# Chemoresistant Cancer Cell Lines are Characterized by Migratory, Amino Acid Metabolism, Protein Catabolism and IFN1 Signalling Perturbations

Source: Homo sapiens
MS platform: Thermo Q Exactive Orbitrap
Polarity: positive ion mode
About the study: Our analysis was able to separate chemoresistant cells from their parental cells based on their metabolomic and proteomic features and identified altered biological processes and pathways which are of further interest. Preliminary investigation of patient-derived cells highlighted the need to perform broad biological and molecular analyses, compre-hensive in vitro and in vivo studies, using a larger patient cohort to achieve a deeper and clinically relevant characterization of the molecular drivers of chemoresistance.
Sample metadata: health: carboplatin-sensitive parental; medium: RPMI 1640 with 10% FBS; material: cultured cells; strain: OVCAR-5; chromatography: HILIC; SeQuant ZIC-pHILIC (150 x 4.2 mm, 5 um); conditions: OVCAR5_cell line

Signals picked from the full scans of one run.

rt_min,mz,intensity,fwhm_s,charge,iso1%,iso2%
15.56,832.7464,1.7e6,5,-,-,-
15.56,462.8383,1.6e6,6,-,-,-
15.56,1038.6857,1.6e6,5,-,-,-
15.56,834.7472,1.5e6,5,-,-,-
15.56,518.8001,1.5e6,19,-,-,-
15.56,1064.7087,1.4e6,5,-,-,-
15.56,750.7620,1.3e6,7,-,-,-
15.56,1084.6925,1.3e6,5,-,-,-
15.56,916.7298,1.3e6,5,-,-,-
15.56,1144.6482,1.2e6,4,-,-,-
15.56,209.9786,1.2e6,11,-,-,-
15.56,630.8031,1.2e6,5,-,-,-
15.56,1120.6631,9.6e5,4,-,-,-
15.56,562.7643,7.9e5,19,-,-,-
15.56,540.7817,7.2e5,8,-,-,-
15.56,624.7648,6.1e5,5,-,-,-
15.58,438.8329,3.5e6,7,-,-,-
15.58,400.8372,3.4e6,7,-,-,-
15.58,544.8272,3.0e6,6,-,-,-
15.58,628.8059,2.9e6,6,-,-,-
15.58,504.8045,2.5e6,6,-,-,-
15.58,482.8231,2.5e6,5,-,-,-
15.58,1062.7130,2.3e6,5,-,-,-
15.58,838.7860,2.2e6,6,-,-,-
15.58,754.8030,1.6e6,6,-,-,-
15.58,566.8046,1.5e6,8,-,-,-
15.58,796.7692,1.3e6,6,-,-,-
15.58,1028.7431,1.2e6,5,-,-,-
15.58,1170.6716,1.2e6,4,-,-,-
15.58,440.8301,1.0e6,8,-,-,-
15.58,546.8220,8.9e5,7,-,-,-
15.58,506.8039,8.7e5,5,-,-,-
15.58,847.7748,8.1e5,5,-,-,-
15.58,1228.6304,8.1e5,6,-,-,-
15.58,128.9174,7.9e5,7,-,-,-
15.58,484.8205,7.4e5,5,-,-,-
15.59,1110.7180,3.4e6,6,-,-,-
15.59,1088.7373,2.9e6,6,-,-,-
15.59,1194.7017,2.5e6,5,-,-,-
15.59,1026.7353,2.4e6,5,-,-,-
15.59,128.9457,2.4e6,10,-,-,-
15.59,942.7514,2.3e6,5,1,19,-
15.59,128.9406,2.1e6,6,-,-,-
15.59,1006.7506,1.8e6,5,-,-,-
15.59,712.7873,1.7e6,5,-,-,-
15.59,913.7737,1.6e6,4,-,-,-
15.59,871.7814,1.4e6,5,-,-,-
15.59,650.7867,1.4e6,5,-,-,-
15.59,1090.7300,1.3e6,4,-,-,-
15.59,880.7512,1.2e6,5,-,-,-
15.59,1172.7206,1.2e6,4,-,-,-
15.59,128.9905,1.2e6,20,-,-,-
15.59,1196.6964,1.1e6,6,-,-,-
15.59,1132.6985,9.7e5,4,-,-,-
15.61,787.7986,1.8e6,5,1,45,-
15.61,829.7894,1.8e6,5,1,38,-
15.61,955.7647,1.4e6,5,-,-,-
15.61,745.8092,1.3e6,6,-,-,-
15.61,1112.7196,1.1e6,7,-,-,-
15.61,902.7812,1.1e6,5,-,-,-
15.61,882.7662,1.1e6,4,-,-,-
15.61,734.8188,1.0e6,5,-,-,-
15.61,818.7992,1.0e6,6,-,-,-
15.61,610.7684,8.9e5,6,-,-,-
15.61,798.7812,8.8e5,4,-,-,-
15.61,997.7546,8.8e5,7,-,-,-
15.61,924.7642,8.1e5,4,-,-,-
15.62,349.9558,1.0e6,28,-,-,-
15.62,88.9784,1.0e6,7,-,-,-
15.62,1081.7386,1.0e6,5,-,-,-
15.62,1218.6949,1.0e6,6,-,-,-
15.62,756.7998,1.0e6,4,-,-,-
15.62,966.7470,8.8e5,5,-,-,-
15.62,98.3089,6.8e5,9,-,-,-
15.64,703.8184,1.1e6,8,-,-,-
15.64,488.8707,7.7e5,8,-,-,-
15.65,403.8858,1.3e6,30,-,-,-
15.65,404.7341,1.1e6,46,-,-,-
15.65,243.8793,9.3e5,41,-,-,-
15.65,791.7928,8.8e5,28,-,-,-
15.65,159.0763,7.9e5,8,-,-,-
15.65,265.9604,6.5e5,5,-,-,-
15.67,128.9374,3.1e6,10,-,-,-
15.67,128.9731,2.0e6,7,-,-,-
15.67,128.9154,1.4e6,33,-,-,-
15.67,331.9316,1.0e6,11,-,-,-
15.67,144.9622,8.2e5,5,-,-,-
15.67,380.9261,6.9e5,22,-,-,-
15.67,198.0852,6.8e5,19,-,-,-
15.67,656.8327,6.0e5,5,-,-,-
15.69,779.8322,2.5e6,32,-,-,-
15.69,885.2960,2.3e6,7,-,-,-
15.69,528.8883,2.1e6,33,-,-,-
15.69,601.8472,1.7e6,28,-,-,-
15.69,169.9798,8.5e5,13,-,-,-
15.69,1179.2402,7.7e5,7,-,-,-
15.69,561.8952,7.5e5,7,-,-,-
15.70,1041.7692,2.6e6,25,-,-,-
15.70,176.1031,2.3e6,13,-,-,-
15.70,1262.7137,1.5e6,7,-,-,-
15.70,927.7877,1.4e6,23,-,-,-
15.70,833.7856,1.2e6,23,-,-,-
15.70,790.8226,1.1e6,10,-,-,-
15.70,1106.2407,1.1e6,24,-,-,-
15.70,347.9578,9.5e5,38,-,-,-
15.70,1199.7452,7.9e5,17,-,-,-
15.70,548.8212,7.3e5,33,-,-,-
15.70,559.8560,7.1e5,14,-,-,-
15.70,770.8123,7.0e5,16,-,-,-
15.70,553.8140,6.1e5,7,-,-,-
15.72,128.9613,3.4e6,54,-,-,-
15.72,864.7848,2.0e6,21,-,-,-
15.72,86.5364,1.2e6,11,-,-,-
15.72,186.9567,9.0e5,28,-,-,-
15.72,107.6419,7.0e5,28,-,-,-
15.72,866.7521,5.9e5,9,-,-,-
15.73,801.8143,3.3e6,26,1,41,-
15.73,128.9435,2.8e6,78,-,-,-
15.73,611.8688,2.4e6,36,1,58,-
15.73,843.3034,1.9e6,8,-,-,-
15.73,948.7715,1.8e6,20,-,-,-
15.73,780.8072,1.7e6,14,-,-,-
15.73,720.7741,1.6e6,26,-,-,-
15.73,88.9788,1.3e6,12,-,-,-
15.73,373.7338,1.2e6,29,-,-,-
15.73,696.8150,9.1e5,13,-,-,-
15.73,1085.7315,8.9e5,12,-,-,-
15.73,1159.7251,8.7e5,19,-,-,-
15.73,1084.2597,8.6e5,15,-,-,-
15.73,716.8957,6.9e5,9,-,-,-
15.75,718.8335,1.4e6,28,-,-,-
15.75,190.9539,1.4e6,35,-,-,-
15.75,664.3492,1.1e6,30,-,-,-
15.75,572.8514,1.0e6,24,-,-,-
15.75,404.8870,9.1e5,26,-,-,-
15.75,742.7567,6.0e5,9,-,-,-
15.76,1031.7797,2.0e6,28,-,-,-
15.76,1127.7206,1.3e6,12,-,-,-
15.76,874.3039,1.2e6,23,-,-,-
15.76,447.8502,1.1e6,26,-,-,-
15.76,896.2859,9.6e5,20,-,-,-
15.76,593.8327,8.5e5,10,-,-,-
15.76,382.8800,8.3e5,21,-,-,-
15.78,760.7920,2.8e6,30,-,-,-
15.78,633.8501,2.3e6,33,-,-,-
15.78,382.9048,1.5e6,46,-,-,-
15.78,236.9217,1.2e6,17,-,-,-
15.78,748.8321,1.0e6,25,-,-,-
15.78,1126.2522,8.3e5,19,-,-,-
15.78,126.3050,7.5e5,29,-,-,-
15.78,1022.7578,6.8e5,6,-,-,-
15.78,610.9166,6.7e5,14,-,-,-
15.79,727.8207,3.5e6,26,-,-,-
15.79,643.8378,2.5e6,26,-,-,-
15.79,928.7574,2.1e6,27,-,-,-
15.79,118.0611,1.7e6,13,-,-,-
15.79,464.8576,7.1e5,16,-,-,-
15.79,123.8623,5.6e5,26,-,-,-
15.81,147.9981,1.7e6,45,-,-,-
15.81,1200.7200,1.6e6,18,-,-,-
15.81,443.9047,1.4e6,29,-,-,-
15.81,886.7945,1.3e6,31,-,-,-
15.81,104.0083,9.4e5,14,-,-,-
15.81,728.3216,8.7e5,27,-,-,-
15.82,1198.7431,3.6e6,28,-,-,-
15.82,636.7917,3.4e6,29,-,-,-
15.82,1105.7425,3.0e6,25,-,-,-
15.82,1242.7072,2.9e6,26,-,-,-
15.82,1189.7242,2.7e6,17,-,-,-
15.82,549.8688,2.6e6,33,-,-,-
15.82,1178.7333,2.6e6,24,-,-,-
15.82,782.7739,2.4e6,28,-,-,-
15.82,341.8854,2.0e6,33,-,-,-
15.82,1209.7325,1.6e6,20,-,-,-
15.82,1125.7490,1.6e6,26,-,-,-
15.82,969.2766,1.6e6,27,-,-,-
15.82,276.9147,1.5e6,31,-,-,-
15.82,832.3136,1.5e6,27,-,-,-
15.82,1011.2685,1.4e6,23,2,86,-
15.82,1000.2775,1.4e6,20,-,-,-
15.82,1064.2513,1.3e6,22,-,-,-
15.82,717.3311,1.2e6,33,-,-,-
15.82,1179.2327,1.1e6,24,-,-,-
15.82,98.3104,1.0e6,16,-,-,-
15.82,241.8810,9.9e5,25,-,-,-
15.82,1042.2697,9.7e5,17,-,-,-
15.82,677.8142,8.0e5,27,-,-,-
15.82,340.8628,7.9e5,33,-,-,-
15.82,884.7043,6.3e5,13,-,-,-
15.82,1202.6883,5.8e5,6,-,-,-
15.84,957.7849,3.3e6,26,-,-,-
15.84,1021.7598,2.7e6,26,-,-,-
15.84,1083.7584,2.4e6,27,-,-,-
15.84,1116.7427,1.7e6,27,-,-,-
15.84,465.8863,1.7e6,33,-,-,-
15.84,398.8850,1.5e6,32,-,-,-
15.84,415.2235,1.2e6,16,-,-,-
15.84,86.5363,1.1e6,9,-,-,-
15.84,466.8880,1.1e6,33,-,-,-
15.84,675.3398,1.1e6,21,2,80,-
